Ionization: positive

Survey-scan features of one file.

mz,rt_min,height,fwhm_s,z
750.301,18.64,1.6e5,15,-
593.330,18.64,1.2e5,29,-
170.096,18.64,1.1e5,88,-
624.330,18.64,1.1e5,7,-
128.961,18.67,5.0e5,29,-
128.944,18.67,4.0e5,7,-
128.967,18.69,2.1e5,29,-
128.941,18.69,1.8e5,19,-
128.798,18.69,1.4e5,39,-
908.747,18.69,1.1e5,6,-
536.166,18.69,8.7e4,54,-
101.060,18.69,8.7e4,25,-
274.791,18.71,1.6e5,38,-
142.967,18.71,1.1e5,34,-
805.760,18.74,1.2e5,13,-
378.879,18.76,6.9e4,16,-
173.201,18.76,4.4e4,75,-
877.747,18.79,7.1e4,7,-
773.754,18.79,6.3e4,7,-
128.969,18.81,1.9e5,12,-
234.820,18.81,1.0e5,6,-
128.940,18.81,8.0e4,10,-
115.050,18.81,7.7e4,82,-
202.922,18.81,7.0e4,10,-
138.091,18.81,6.6e4,72,-
312.907,18.81,4.8e4,13,-
136.076,18.81,4.8e4,9,-
235.014,18.84,1.4e5,19,-
180.964,18.84,1.2e5,56,-
213.160,18.84,7.0e4,72,-
969.778,18.84,7.0e4,7,-
292.908,18.84,5.6e4,13,-
290.853,18.84,5.1e4,12,-
155.154,18.84,5.1e4,12,-
189.196,18.84,4.7e4,75,-
128.916,18.86,2.6e5,12,-
111.055,18.86,5.3e4,60,-
158.154,18.89,8.1e4,84,-
484.895,18.89,7.1e4,13,-
163.075,18.89,4.9e4,29,-
